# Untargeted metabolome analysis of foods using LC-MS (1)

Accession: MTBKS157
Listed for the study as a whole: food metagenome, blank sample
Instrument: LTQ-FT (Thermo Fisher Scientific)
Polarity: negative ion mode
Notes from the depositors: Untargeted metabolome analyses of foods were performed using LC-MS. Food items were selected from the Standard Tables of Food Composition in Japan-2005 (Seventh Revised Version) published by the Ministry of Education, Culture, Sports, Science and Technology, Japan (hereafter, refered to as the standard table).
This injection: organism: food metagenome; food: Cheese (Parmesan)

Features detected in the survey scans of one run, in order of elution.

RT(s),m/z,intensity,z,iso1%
589,635.839,3.4e4,-,-
589,632.875,1.7e4,-,-
589,1135.735,1.3e4,1,87
589,965.264,1.2e4,-,-
590,794.788,5.3e4,-,-
590,761.837,3.0e4,-,-
590,785.303,1.2e4,-,-
590,940.725,1.1e4,-,-
592,648.852,4.0e4,1,28
592,1005.777,1.6e4,-,-
592,308.907,1.3e4,-,-
592,1086.731,1.2e4,-,-
592,1037.232,1.2e4,-,-
592,1013.764,1.1e4,-,-
594,796.784,1.9e4,-,-
594,605.843,1.9e4,2,42
594,849.782,1.3e4,-,-
594,957.274,1.3e4,1,81
594,770.325,1.1e4,2,72
594,907.273,1.1e4,-,-
596,500.920,4.8e4,-,-
596,504.880,3.9e4,-,-
596,878.778,2.6e4,-,-
596,388.937,2.6e4,1,31
596,843.293,1.5e4,2,85
596,835.804,1.2e4,-,-
596,973.251,1.1e4,-,-
596,638.831,1.1e4,-,-
598,760.836,4.7e4,-,-
598,891.796,2.4e4,-,-
598,749.820,1.9e4,-,-
598,604.881,1.8e4,1,46
598,750.816,1.8e4,-,-
598,981.740,1.4e4,-,-
598,786.802,1.2e4,2,84
598,777.314,1.2e4,-,-
598,572.855,1.2e4,-,-
598,1102.211,1.1e4,-,-
598,736.302,1.1e4,-,-
600,906.773,5.2e4,-,-
600,290.934,4.7e4,-,-
600,762.833,2.3e4,-,-
600,732.841,2.2e4,-,-
600,552.438,2.1e4,-,-
600,779.812,2.0e4,-,-
600,964.763,1.8e4,-,-
600,778.314,1.7e4,-,-
600,1028.742,1.6e4,2,73
600,851.282,1.4e4,-,-
600,1022.253,1.4e4,-,-
600,899.784,1.3e4,2,132
600,734.837,1.3e4,1,48
600,1006.775,1.3e4,-,-
600,980.742,1.2e4,-,-
600,460.368,1.2e4,-,-
600,920.716,1.2e4,-,-
601,386.939,6.5e4,1,40
601,619.862,4.9e4,-,-
601,289.937,4.2e4,1,23
601,1021.754,3.0e4,1,93
601,1068.687,2.4e4,1,31
601,419.899,2.1e4,-,-
601,670.822,1.7e4,-,-
601,1167.692,1.6e4,-,-
601,728.313,1.4e4,1,64
601,394.605,1.3e4,-,-
601,505.881,1.1e4,-,-
603,620.858,5.1e4,1,35
603,636.835,3.6e4,1,24
603,1037.732,3.4e4,1,94
603,630.878,3.4e4,1,59
603,890.795,3.0e4,-,-
603,892.793,2.3e4,1,56
603,810.765,2.1e4,-,-
603,568.823,2.0e4,-,-
603,488.903,1.8e4,1,32
603,1151.713,1.7e4,1,91
603,915.263,1.6e4,-,-
603,1182.667,1.6e4,-,-
603,1046.219,1.4e4,2,69
603,858.272,1.3e4,-,-
604,602.883,3.2e4,1,55
604,764.796,2.7e4,1,37
604,501.921,2.1e4,-,-
604,1038.232,2.0e4,2,164
604,1030.742,1.8e4,1,71
604,420.899,1.7e4,-,-
604,847.075,1.7e4,-,-
604,954.705,1.6e4,-,-
604,894.756,1.6e4,-,-
604,1296.648,1.5e4,1,56
604,394.595,1.3e4,-,-
604,864.798,1.2e4,-,-
604,879.779,1.1e4,-,-
604,980.241,1.1e4,-,-
606,778.811,6.4e4,-,-
606,420.892,5.4e4,-,-
606,679.812,5.0e4,1,19
606,907.774,4.1e4,1,91
606,748.819,3.9e4,-,-
